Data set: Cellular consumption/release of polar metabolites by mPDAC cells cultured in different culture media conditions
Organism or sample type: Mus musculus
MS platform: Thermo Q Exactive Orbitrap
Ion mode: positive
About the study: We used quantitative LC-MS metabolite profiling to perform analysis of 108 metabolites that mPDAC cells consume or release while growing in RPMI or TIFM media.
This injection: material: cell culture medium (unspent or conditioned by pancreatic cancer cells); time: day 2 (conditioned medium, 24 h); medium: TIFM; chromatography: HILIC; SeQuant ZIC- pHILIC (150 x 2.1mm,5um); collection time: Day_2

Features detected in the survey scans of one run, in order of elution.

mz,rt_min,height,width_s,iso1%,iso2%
452.396,5.60,7.0e4,12,-,-
211.170,5.60,7.0e4,11,-,-
169.098,5.60,7.0e4,18,-,-
163.076,5.60,6.7e4,13,-,-
159.077,5.60,6.0e4,14,-,-
173.129,5.60,4.8e4,8,-,-
138.067,5.60,4.5e4,8,-,-
295.159,5.60,4.3e4,10,-,-
405.201,5.60,4.2e4,8,-,-
193.134,5.62,2.2e5,131,-,-
171.138,5.62,8.4e4,14,-,-
200.129,5.62,7.9e4,20,-,-
205.119,5.62,6.4e4,12,-,-
388.343,5.62,6.3e4,12,-,-
103.087,5.62,6.0e4,11,-,-
278.249,5.62,5.5e4,8,-,-
189.074,5.64,6.5e5,11,-,-
145.118,5.64,2.1e5,16,-,-
342.203,5.64,1.3e5,19,-,-
648.463,5.64,6.8e4,13,-,-
183.161,5.64,4.4e4,7,-,-
127.051,5.66,5.2e5,18,-,-
146.082,5.66,4.2e5,17,-,-
261.122,5.66,3.5e5,25,13,-
188.092,5.66,5.8e4,8,-,-
215.049,5.68,1.2e5,14,-,-
211.130,5.70,6.9e5,19,-,-
191.112,5.70,3.6e5,33,-,-
294.155,5.70,2.6e5,24,-,-
233.112,5.70,2.3e5,16,-,-
307.143,5.70,1.8e5,11,-,-
135.067,5.70,1.5e5,17,-,-
148.118,5.70,1.3e5,14,-,-
130.087,5.70,1.3e5,19,-,-
174.161,5.70,1.1e5,11,-,-
322.911,5.70,1.0e5,12,-,-
177.124,5.70,9.8e4,13,-,-
142.134,5.70,8.1e4,25,-,-
147.081,5.70,7.7e4,18,-,-
296.124,5.70,5.8e4,6,-,-
247.167,5.70,5.8e4,13,-,-
122.097,5.70,4.9e4,7,-,-
164.092,5.72,8.6e5,17,-,-
156.077,5.72,1.5e5,33,-,-
213.124,5.72,9.1e4,7,-,-
424.364,5.72,8.2e4,8,-,-
332.150,5.72,7.3e4,11,-,-
185.093,5.74,3.5e5,23,-,-
137.029,5.74,2.2e5,5,-,-
223.157,5.74,1.6e5,14,-,-
145.098,5.74,1.1e5,6,-,-
128.954,5.76,2.6e5,23,-,-
183.090,5.76,1.1e5,6,-,-
198.113,5.76,8.7e4,7,-,-
274.142,5.78,4.2e5,20,-,-
216.135,5.78,1.7e5,10,-,-
280.105,5.78,1.7e5,10,-,-
286.125,5.80,2.3e5,11,-,-
81.207,5.80,8.5e4,11,-,-
137.064,5.82,5.6e5,7,-,-
189.089,5.82,2.3e5,14,-,-
253.124,5.84,4.4e5,13,-,-
375.178,5.84,2.1e5,15,-,-
155.070,5.84,1.8e5,12,-,-
274.082,5.86,4.8e5,12,-,-
181.010,5.86,4.5e5,13,-,-
141.060,5.86,3.7e5,18,-,-
662.507,5.86,2.7e5,7,-,-
198.099,5.86,2.6e5,19,-,-
224.269,5.86,2.4e5,6,-,-
100.112,5.86,2.2e5,8,-,-
287.220,5.86,1.8e5,14,-,-
411.563,5.86,1.7e5,21,-,-
75.486,5.86,1.4e5,8,-,-
300.084,5.88,9.0e5,8,-,-
137.026,5.88,8.8e5,11,18,-
137.034,5.88,8.0e5,18,-,-
137.068,5.88,6.8e5,11,-,-
638.031,5.88,4.5e5,20,-,-
335.022,5.88,3.6e5,6,-,-
350.421,5.88,2.2e5,8,-,-
205.072,5.88,2.1e5,24,-,-
221.040,5.88,2.1e5,15,-,-
469.808,5.88,2.1e5,11,-,-
99.431,5.88,1.8e5,7,-,-
125.920,5.88,1.6e5,17,-,-
103.912,5.88,1.5e5,10,-,-
85.208,5.88,1.4e5,8,-,-
79.115,5.88,1.2e5,8,-,-
80.151,5.88,1.2e5,22,-,-
164.045,5.90,9.8e5,19,-,-
159.504,5.90,6.0e5,19,-,-
119.036,5.90,5.9e5,13,-,-
424.006,5.90,3.6e5,12,-,-
241.107,5.90,3.0e5,15,-,-
307.152,5.90,2.9e5,18,-,-
523.468,5.90,2.9e5,28,-,-
159.564,5.90,2.8e5,17,-,-
271.363,5.90,2.7e5,18,-,-
183.090,5.90,2.6e5,12,-,-
160.062,5.90,2.4e5,19,-,-
152.945,5.90,2.3e5,15,-,-
130.864,5.90,2.0e5,23,-,-
119.329,5.90,1.8e5,15,-,-
395.815,5.90,1.8e5,7,-,-
115.994,5.90,1.6e5,17,-,-
230.140,5.90,1.5e5,30,-,-
74.852,5.90,1.5e5,38,-,-
78.100,5.90,1.4e5,19,-,-
74.228,5.90,1.3e5,24,-,-
93.019,5.90,1.3e5,7,-,-
104.427,5.90,1.3e5,33,-,-
245.127,5.92,4.1e5,21,-,-
474.382,5.92,3.6e5,15,-,-
586.859,5.92,2.2e5,30,-,-
301.951,5.92,2.2e5,14,-,-
98.831,5.92,2.1e5,11,-,-
211.764,5.92,2.1e5,21,-,-
296.063,5.92,2.0e5,12,-,-
176.483,5.92,2.0e5,23,-,-
192.272,5.92,1.8e5,23,-,-
107.608,5.92,1.8e5,23,-,-
81.562,5.92,1.8e5,28,-,-
205.906,5.92,1.8e5,17,-,-
87.603,5.92,1.5e5,13,-,-
320.608,5.92,1.5e5,15,-,-
115.978,5.92,1.5e5,17,-,-
106.000,5.92,1.3e5,14,-,-
160.025,5.94,4.4e5,17,-,-
159.090,5.94,3.9e5,14,-,-
168.088,5.94,3.7e5,12,-,-
143.060,5.94,3.7e5,13,-,-
311.041,5.94,3.1e5,13,-,-
159.446,5.94,2.9e5,23,-,-
294.446,5.94,2.5e5,30,-,-
523.458,5.94,2.5e5,15,-,-
250.889,5.94,2.3e5,21,-,-
136.038,5.94,2.2e5,14,-,-
128.709,5.94,1.9e5,25,-,-
85.203,5.94,1.7e5,19,-,-
245.195,5.94,1.7e5,30,-,-
237.908,5.94,1.6e5,18,-,-
360.179,5.94,1.6e5,27,-,-
232.649,5.94,1.6e5,18,-,-
179.950,5.94,1.5e5,13,-,-
89.217,5.94,1.4e5,33,-,-
216.330,5.94,1.4e5,8,-,-
73.918,5.94,1.2e5,12,-,-
98.818,5.94,1.2e5,12,-,-
137.055,5.96,8.4e5,17,-,-
137.020,5.96,4.5e5,14,-,-
753.780,5.96,2.4e5,21,-,-
98.952,5.96,1.9e5,14,-,-
133.073,5.96,1.7e5,18,-,-
108.151,5.96,1.7e5,18,-,-
662.497,5.96,1.6e5,9,-,-
312.401,5.96,1.6e5,14,-,-
119.962,5.96,1.5e5,18,-,-
224.115,5.96,1.5e5,15,-,-
109.253,5.96,1.3e5,18,-,-
90.458,5.96,1.2e5,25,-,-
159.507,5.98,3.3e5,11,-,-
177.000,5.98,2.2e5,19,-,-
341.045,5.98,1.9e5,13,-,-
437.018,5.98,1.8e5,15,-,-
116.003,5.98,1.3e5,8,-,-
137.036,6.00,5.5e5,23,-,-
137.070,6.00,5.2e5,17,-,-
115.618,6.00,1.8e5,25,-,-
121.900,6.00,1.4e5,5,-,-
74.230,6.00,9.5e4,6,-,-
423.997,6.02,5.1e5,7,-,-
224.259,6.02,1.6e5,7,-,-
195.135,6.04,4.5e5,18,-,-
345.131,6.06,3.6e5,14,-,-
166.108,6.06,2.3e5,28,-,-
130.087,6.06,1.7e5,21,-,-
271.351,6.06,1.4e5,5,-,-
113.827,6.06,1.0e5,11,-,-
355.165,6.08,2.6e5,13,-,-
193.134,6.08,2.3e5,20,-,-
865.334,6.08,2.2e5,9,-,-
115.985,6.08,1.6e5,6,-,-
221.039,6.08,1.3e5,20,-,-
127.422,6.10,3.5e5,5,-,-
425.302,6.10,1.3e5,14,-,-
132.114,6.12,6.3e5,18,-,-
269.138,6.12,6.3e5,13,-,-
202.100,6.12,3.8e5,12,-,-
176.066,6.12,3.5e5,14,-,-
192.066,6.12,3.0e5,14,-,-
218.123,6.12,2.4e5,8,-,-
214.100,6.12,2.2e5,21,-,-
433.242,6.12,1.9e5,18,-,-
332.186,6.12,1.5e5,20,-,-
506.441,6.12,1.4e5,13,-,-
329.142,6.12,1.4e5,18,-,-
85.197,6.12,1.3e5,14,-,-
213.095,6.12,1.3e5,13,-,-
215.095,6.12,1.1e5,9,-,-
343.190,6.13,8.0e5,13,-,-
229.200,6.13,1.9e5,22,-,-
355.369,6.15,4.1e5,88,-,-
262.145,6.15,1.6e5,12,-,-
71.510,6.15,7.4e4,8,-,-
469.438,6.17,4.1e5,16,-,-
280.167,6.17,3.7e5,15,-,-
114.055,6.17,3.3e5,18,-,-
424.023,6.17,3.0e5,9,-,-
444.271,6.17,1.8e5,12,-,-
514.313,6.17,1.6e5,7,-,-
130.062,6.17,1.4e5,7,-,-
647.460,6.17,1.3e5,14,-,-
184.109,6.17,1.2e5,9,-,-
506.436,6.17,1.0e5,9,-,-
335.029,6.19,2.2e5,6,-,-
75.032,6.19,2.2e5,11,-,-
257.150,6.19,2.2e5,69,-,-
74.224,6.19,1.3e5,12,-,-
146.082,6.19,1.3e5,11,-,-
344.194,6.19,1.2e5,12,-,-
400.888,6.19,1.2e5,14,-,-
128.071,6.19,1.1e5,12,-,-
250.988,6.19,1.0e5,9,-,-
152.074,6.21,2.8e5,19,-,-
168.139,6.21,2.4e5,34,-,-
200.165,6.21,1.6e5,9,-,-
164.067,6.21,1.2e5,9,-,-
237.137,6.23,3.4e5,20,-,-
226.181,6.23,1.6e5,18,-,-
155.091,6.23,1.1e5,11,-,-
517.423,6.23,1.1e5,9,-,-
482.406,6.23,9.3e4,8,-,-
132.117,6.25,4.9e5,8,-,-
132.112,6.25,4.4e5,12,-,-
148.097,6.25,2.8e5,16,-,-
164.038,6.25,2.4e5,15,-,-
310.311,6.25,1.8e5,44,-,-
230.140,6.25,1.8e5,19,-,-
224.126,6.25,1.6e5,7,-,-
246.244,6.25,1.3e5,9,-,-
211.130,6.25,1.3e5,13,-,-
75.487,6.25,9.9e4,12,-,-
424.032,6.27,2.6e5,6,-,-
143.118,6.27,2.4e5,15,-,-
191.104,6.27,1.9e5,14,-,-
185.129,6.27,1.7e5,22,-,-
463.948,6.27,1.2e5,8,-,-
148.061,6.29,1.5e5,12,-,-
143.082,6.31,2.1e5,21,-,-
361.083,6.31,2.0e5,8,-,-
541.359,6.31,1.4e5,8,-,-
464.275,6.31,1.0e5,8,-,-
100.112,6.33,2.2e5,19,-,-
98.820,6.33,1.6e5,11,-,-
360.179,6.33,1.3e5,7,-,-
172.054,6.35,8.3e5,19,-,-
159.501,6.35,4.4e5,6,-,-
102.092,6.35,2.4e5,6,-,-
115.989,6.35,1.9e5,7,-,-
74.222,6.35,1.7e5,9,-,-
206.237,6.35,1.7e5,11,-,-
85.182,6.35,1.4e5,11,-,-
115.953,6.35,1.4e5,11,-,-
85.203,6.35,1.2e5,11,-,-
395.817,6.35,1.1e5,12,-,-
204.104,6.37,6.1e5,14,-,-
662.515,6.37,2.6e5,29,-,-
85.209,6.37,1.7e5,7,-,-
679.293,6.37,1.7e5,11,-,-
166.983,6.37,1.3e5,8,-,-
204.091,6.39,8.9e5,9,-,-
204.158,6.39,6.2e5,12,-,-
204.100,6.39,5.6e5,14,-,-
145.050,6.39,5.1e5,14,-,-
167.038,6.39,1.1e5,11,-,-
85.227,6.39,1.1e5,7,-,-
106.087,6.41,3.4e5,12,-,-
84.081,6.41,1.3e5,9,-,-
85.213,6.41,1.1e5,8,-,-
186.169,6.43,7.4e5,19,-,-
100.112,6.43,5.0e5,8,-,-
102.092,6.43,3.1e5,11,-,-
213.154,6.43,2.8e5,14,-,-
154.045,6.43,1.7e5,21,-,-
93.019,6.43,1.3e5,20,-,-
93.455,6.43,1.1e5,12,-,-
144.102,6.45,9.1e5,15,-,-
753.793,6.45,2.5e5,7,-,-
287.219,6.45,2.0e5,13,-,-
753.764,6.45,1.9e5,8,-,-
74.233,6.45,1.1e5,7,-,-
204.087,6.47,6.5e5,13,-,-
159.509,6.47,4.4e5,8,-,-
261.122,6.47,2.8e5,25,-,-
125.920,6.47,1.4e5,25,-,-
74.217,6.47,1.3e5,16,-,-
119.963,6.47,1.2e5,11,-,-
135.067,6.49,4.6e5,17,-,-
162.113,6.49,3.4e5,13,-,-
150.077,6.49,2.6e5,15,-,-
128.709,6.49,2.1e5,15,-,-
152.945,6.49,1.7e5,17,-,-
204.081,6.51,4.3e5,11,-,-
166.090,6.51,3.4e5,11,-,-
127.073,6.53,9.6e5,15,-,-
120.102,6.53,6.6e5,84,-,-
424.012,6.53,4.1e5,8,-,-
132.109,6.55,9.6e5,7,-,-
132.120,6.55,4.8e5,11,-,-
210.080,6.55,3.5e5,10,-,-
85.027,6.55,2.0e5,21,-,-
141.040,6.57,8.6e5,24,-,-
250.890,6.57,2.9e5,17,-,-
132.117,6.59,7.6e5,8,-,-
321.203,6.59,6.5e5,18,-,-
132.086,6.59,5.8e5,7,-,-
74.217,6.59,2.0e5,11,-,-
343.191,6.61,7.5e5,8,-,-
134.109,6.61,7.0e5,8,-,-
678.291,6.61,5.8e5,41,112,-
335.022,6.61,5.0e5,8,-,-
271.363,6.61,4.6e5,18,-,-
180.160,6.61,4.5e5,11,-,-
98.818,6.61,3.7e5,13,-,-
74.219,6.61,2.6e5,7,-,-
134.106,6.63,8.8e5,17,-,-
753.784,6.63,7.2e5,8,-,-
159.564,6.63,5.6e5,14,-,-
159.447,6.63,5.5e5,15,-,-
288.193,6.63,5.4e5,12,-,-
152.048,6.63,4.3e5,34,-,-
197.556,6.63,4.0e5,17,-,-
119.329,6.63,3.7e5,17,-,-
98.795,6.63,3.6e5,13,-,-
144.157,6.63,3.1e5,29,-,-
74.852,6.63,3.0e5,18,-,-
98.002,6.63,2.9e5,24,-,-
86.420,6.63,2.5e5,20,-,-
81.563,6.63,2.4e5,5,-,-
159.449,6.65,5.9e5,18,-,-
188.445,6.65,5.1e5,13,-,-
469.814,6.65,4.6e5,15,-,-
272.080,6.65,4.5e5,15,-,-
128.710,6.65,4.5e5,13,-,-
384.584,6.65,4.2e5,18,-,-
165.625,6.65,4.1e5,18,-,-
193.570,6.65,3.6e5,13,-,-
108.151,6.65,3.5e5,20,-,-
541.363,6.65,3.5e5,14,-,-
232.648,6.65,3.1e5,19,-,-
102.889,6.65,3.1e5,11,-,-
99.431,6.65,2.9e5,18,-,-
87.603,6.65,2.7e5,8,-,-
179.951,6.65,2.7e5,15,-,-
94.786,6.65,2.7e5,26,-,-
98.789,6.65,2.5e5,8,-,-
75.486,6.65,2.5e5,14,-,-
307.045,6.67,6.6e5,13,-,-
376.140,6.67,5.8e5,17,-,-
865.306,6.67,5.7e5,25,-,-
250.887,6.67,5.1e5,23,-,-
245.197,6.67,4.8e5,17,-,-
302.245,6.67,4.8e5,8,-,-
168.776,6.67,4.6e5,18,-,-
216.327,6.67,4.5e5,14,-,-
104.427,6.67,4.2e5,11,-,-
192.272,6.67,4.0e5,15,-,-
211.764,6.67,3.9e5,18,-,-
287.219,6.67,3.8e5,14,-,-
261.033,6.67,3.8e5,15,-,-
360.177,6.67,3.7e5,21,-,-
89.217,6.67,3.6e5,8,-,-
149.338,6.67,3.6e5,17,-,-
88.810,6.67,3.5e5,17,-,-
85.197,6.67,3.5e5,19,-,-
72.699,6.67,3.4e5,13,-,-
256.782,6.67,3.3e5,27,-,-
98.815,6.67,3.2e5,18,-,-
98.822,6.67,3.2e5,14,-,-
158.611,6.67,3.2e5,18,-,-
80.151,6.67,3.2e5,12,-,-
91.725,6.67,3.1e5,13,-,-
85.200,6.67,2.9e5,18,-,-
88.776,6.67,2.8e5,19,-,-
173.115,6.67,2.8e5,20,-,-
74.213,6.67,2.5e5,7,-,-
72.399,6.67,2.0e5,23,-,-
138.043,6.69,6.4e5,13,-,-
523.467,6.69,5.5e5,18,-,-
140.069,6.69,5.4e5,12,-,-
350.413,6.69,5.4e5,10,-,-
294.449,6.69,4.7e5,21,-,-
92.482,6.69,4.5e5,13,-,-
221.040,6.69,4.2e5,15,-,-
162.562,6.69,3.8e5,17,-,-
109.809,6.69,3.8e5,15,-,-
264.963,6.69,3.4e5,18,-,-
95.061,6.69,3.4e5,62,-,-
93.019,6.69,3.3e5,14,-,-
